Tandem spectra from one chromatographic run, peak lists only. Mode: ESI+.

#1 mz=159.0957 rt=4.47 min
# + [≤ 10 %]
72.083,84.083,86.099,99.981,101.011,102.971,104.966,114.950,116.989,118.068,132.084,136.079,144.051,147.066,149.026,155.085,159.095
# ++ [10–30 %]
70.067,132.961,144.084
# +++ [30–70 %]
146.063
# ++++ [> 70 %]
98.978

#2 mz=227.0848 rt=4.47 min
# + [≤ 10 %]
155.085,205.102
# ++ [10–30 %]
72.083,84.083,86.099,98.063,98.978,107.052,110.074,118.068,129.105,132.961,144.084,147.067,189.078,191.976,197.133,211.149
# +++ [30–70 %]
136.079,188.075
# ++++ [> 70 %]
70.067,146.063

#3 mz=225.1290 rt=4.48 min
# + [≤ 10 %]
72.083,84.083,98.063,107.052,110.074,120.084,129.105,155.085,170.064,189.078,211.148
# ++ [10–30 %]
86.099,98.978,132.961,144.084,147.066,197.133
# +++ [30–70 %]
118.068,136.079,188.075
# ++++ [> 70 %]
70.067,146.063

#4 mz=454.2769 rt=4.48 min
# + [≤ 10 %]
84.047,136.065,156.081,188.075,205.102,215.144,227.108,230.119,233.134,244.171,245.138,261.130
# ++ [10–30 %]
72.083,86.099,110.074,136.079,147.080
# +++ [30–70 %]
84.083,129.106,229.160
# ++++ [> 70 %]
70.068,244.135

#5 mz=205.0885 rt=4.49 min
# + [≤ 10 %]
72.083,84.083,86.099,116.989,129.105,132.961,147.067,150.972,155.085,163.022,170.064,189.078,191.976,195.117,197.133
# ++ [10–30 %]
70.067,98.978,118.068,136.079,144.084
# +++ [30–70 %]
188.075
# ++++ [> 70 %]
146.063

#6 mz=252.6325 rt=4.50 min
# + [≤ 10 %]
71.071,72.083,84.047,120.084,130.068,137.082,158.064,181.101,205.102,229.160,233.133,244.134
# ++ [10–30 %]
84.083,86.099,98.063,107.052,110.074,129.105,155.085,211.149
# +++ [30–70 %]
136.079
# ++++ [> 70 %]
70.067

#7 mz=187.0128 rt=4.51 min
# + [≤ 10 %]
72.083,84.083,86.099,101.011,114.950,116.989,132.084,155.085,159.000,159.095,160.079,163.021,170.063,173.965
# ++ [10–30 %]
70.067,118.068,132.961,136.079,144.084,147.066
# ++++ [> 70 %]
98.978,146.063

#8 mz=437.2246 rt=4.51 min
# + [≤ 10 %]
84.047,115.090,120.084,156.081,188.075,205.102,227.108,230.119,233.134,245.138,261.130
# ++ [10–30 %]
72.083,86.099,110.074,136.079,147.080,215.144,229.160
# +++ [30–70 %]
84.083,129.106
# ++++ [> 70 %]
70.068,244.135

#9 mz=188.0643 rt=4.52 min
# + [≤ 10 %]
72.083,84.083,86.099,129.105,132.084,132.961,136.079,145.087,147.067,150.972,155.085,159.095,160.079,163.022,170.064,177.011
# ++ [10–30 %]
70.067,116.989,118.068,144.084
# +++ [30–70 %]
98.978
# ++++ [> 70 %]
146.063

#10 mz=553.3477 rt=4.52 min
# + [≤ 10 %]
71.071,72.083,84.047,86.099,104.056,110.074,130.053,136.079,183.154,188.075,205.102,227.108,233.134,244.171,245.138,261.130
# ++ [10–30 %]
84.083,129.106,229.160
# +++ [30–70 %]
147.080
# ++++ [> 70 %]
70.068,244.135

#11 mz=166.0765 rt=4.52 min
# + [≤ 10 %]
72.083,84.083,86.099,101.011,114.950,116.989,132.084,136.079,144.051,147.066,149.027,155.085,159.095,160.079,163.022
# ++ [10–30 %]
70.067,118.068,132.961,144.084,159.000
# ++++ [> 70 %]
98.978,146.063

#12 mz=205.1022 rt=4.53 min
# + [≤ 10 %]
72.083,84.083,86.099,116.989,129.105,132.961,136.079,147.067,159.095,163.022,170.064,189.078,191.976,195.117,197.133,205.102
# ++ [10–30 %]
70.067,98.978,118.068,144.084
# +++ [30–70 %]
188.075
# ++++ [> 70 %]
146.063

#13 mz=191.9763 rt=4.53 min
# + [≤ 10 %]
72.083,84.083,86.099,101.011,132.084,132.961,136.079,142.068,159.000,159.095,160.079,163.022,170.064,173.965,189.078
# ++ [10–30 %]
70.067,118.068,144.084,147.066
# +++ [30–70 %]
98.978,188.074
# ++++ [> 70 %]
146.063

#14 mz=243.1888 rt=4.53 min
# + [≤ 10 %]
72.083,84.047,98.063,118.068,120.084,132.961,144.084,147.067,155.085,158.064,189.078,205.102
# ++ [10–30 %]
84.083,86.099,107.052,110.074,129.105,211.149
# +++ [30–70 %]
136.079,146.063,188.075
# ++++ [> 70 %]
70.067

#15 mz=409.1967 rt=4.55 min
# + [≤ 10 %]
73.049,84.047,91.060,205.102,230.119,233.134,261.129,317.088
# ++ [10–30 %]
72.083,86.099,136.079,147.080,156.081,188.075,215.144,229.160,245.138
# +++ [30–70 %]
84.083,110.074,129.106
# ++++ [> 70 %]
70.068,244.135

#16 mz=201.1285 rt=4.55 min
# + [≤ 10 %]
72.083,84.083,86.099,132.961,136.079,142.068,143.076,145.087,147.066,159.000,159.095,163.022,170.064,173.965,189.078,197.133
# ++ [10–30 %]
70.067,98.978,118.068,144.084
# +++ [30–70 %]
188.075
# ++++ [> 70 %]
146.063

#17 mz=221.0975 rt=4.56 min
# + [≤ 10 %]
72.083,84.083,86.099,98.978,119.071,129.105,132.961,136.079,142.068,143.076,147.066,159.095,170.063,189.078,197.132,205.101,211.148
# ++ [10–30 %]
70.067,118.068,144.084
# +++ [30–70 %]
188.074
# ++++ [> 70 %]
146.063

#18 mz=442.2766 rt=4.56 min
# + [≤ 10 %]
84.047,120.084,156.081,215.144,227.108,230.119,233.134,244.171,261.130
# ++ [10–30 %]
72.083,86.099,110.074,136.079,147.080,188.075,205.102,229.160,245.138
# +++ [30–70 %]
84.083,129.106
# ++++ [> 70 %]
70.068,244.135

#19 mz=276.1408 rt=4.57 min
# + [≤ 10 %]
72.083,102.094,120.084,183.153,188.075,229.160,233.133,262.133
# ++ [10–30 %]
84.083,86.099,98.063,107.052,110.074,129.105,155.085,205.102,244.134
# +++ [30–70 %]
136.079,211.149,261.129,270.198
# ++++ [> 70 %]
70.067

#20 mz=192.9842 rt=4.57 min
# + [≤ 10 %]
72.083,84.083,86.099,114.950,132.084,132.961,136.079,142.068,145.087,147.066,159.000,159.095,163.022,170.064,173.965,189.078
# ++ [10–30 %]
70.067,98.978,118.068,144.084
# +++ [30–70 %]
188.074
# ++++ [> 70 %]
146.063

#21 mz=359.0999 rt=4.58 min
# + [≤ 10 %]
73.049,84.047,115.090,116.074,120.084,130.068,136.079,147.080,147.116,230.119,244.171,245.138
# ++ [10–30 %]
72.083,86.099,188.075,205.102,229.160
# +++ [30–70 %]
84.083,110.074,129.105,244.135
# ++++ [> 70 %]
70.067

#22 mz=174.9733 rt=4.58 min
# + [≤ 10 %]
72.083,83.000,84.047,84.083,86.099,91.057,101.011,114.950,132.084,132.961,136.079,145.011,145.087,147.066,159.000,159.095,170.064
# ++ [10–30 %]
70.067,118.068,144.084
# +++ [30–70 %]
98.978
# ++++ [> 70 %]
146.063

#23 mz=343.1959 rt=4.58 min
# + [≤ 10 %]
84.047,102.094,115.090,116.074,120.084,130.068,130.090,136.079,147.080,147.116,244.171,245.135
# ++ [10–30 %]
72.083,86.099,188.075,205.102,229.160
# +++ [30–70 %]
84.083,110.074,129.105,244.135
# ++++ [> 70 %]
70.068

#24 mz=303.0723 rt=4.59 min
# + [≤ 10 %]
84.047,120.084,155.085,229.160,245.135,285.141
# ++ [10–30 %]
72.083,84.083,86.099,98.063,107.052,110.074,129.105,183.153,188.075,205.102,211.149,244.135,261.129,270.198
# +++ [30–70 %]
136.079
# ++++ [> 70 %]
70.067

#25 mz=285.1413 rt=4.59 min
# + [≤ 10 %]
72.083,84.047,102.094,120.084,155.085,183.153,229.160,285.140
# ++ [10–30 %]
84.083,86.099,98.063,107.052,110.074,129.105,188.075,205.102,211.149,244.134,270.198
# +++ [30–70 %]
136.079,261.129
# ++++ [> 70 %]
70.067

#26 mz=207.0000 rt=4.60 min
# + [≤ 10 %]
72.083,84.083,86.099,91.057,98.978,119.071,132.084,132.961,136.079,142.068,143.076,145.087,159.095,170.064,189.078,197.133
# ++ [10–30 %]
70.067,118.068,144.084,147.066
# +++ [30–70 %]
188.075
# ++++ [> 70 %]
146.063

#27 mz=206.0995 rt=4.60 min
# + [≤ 10 %]
70.067,72.083,84.083,86.099,98.978,119.071,132.083,132.961,136.078,142.068,143.076,145.087,159.095,160.079,170.063,189.078,197.132
# ++ [10–30 %]
118.068,144.084,147.066
# +++ [30–70 %]
188.074
# ++++ [> 70 %]
146.063

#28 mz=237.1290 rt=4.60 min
# + [≤ 10 %]
72.083,107.052,110.074,129.105,130.068,132.084,132.961,155.085,170.064
# ++ [10–30 %]
84.083,86.099,118.068,144.084,147.066,159.095,189.078,205.101,211.148
# +++ [30–70 %]
70.067,136.078
# ++++ [> 70 %]
146.063,188.074

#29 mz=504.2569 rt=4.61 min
# + [≤ 10 %]
72.083,84.047,130.068,136.079,227.084,230.119,233.134,244.171,245.138,261.061,261.130
# ++ [10–30 %]
84.083,86.099,110.074,147.080,188.075,205.102,215.144,229.160
# ++++ [> 70 %]
70.068,129.106,244.135

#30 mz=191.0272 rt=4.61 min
# + [≤ 10 %]
72.083,84.047,84.083,86.099,91.057,114.951,119.071,132.084,136.079,142.069,145.087,147.067,159.095,160.079,170.064,189.078
# ++ [10–30 %]
70.067,98.978,118.068,144.084
# +++ [30–70 %]
188.075
# ++++ [> 70 %]
146.063

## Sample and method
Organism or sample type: Buttiauxella noackiae
Instrument: Q Exactive
Study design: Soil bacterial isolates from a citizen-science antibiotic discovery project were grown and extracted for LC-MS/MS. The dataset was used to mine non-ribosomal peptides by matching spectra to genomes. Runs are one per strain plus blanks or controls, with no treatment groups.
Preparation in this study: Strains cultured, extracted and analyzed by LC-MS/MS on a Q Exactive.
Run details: strain: NSW 11
Data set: Tiny Earth JGI strains Batch 1
Keywords: Tiny Earth, JGI, Antibiotic Discovery
Repository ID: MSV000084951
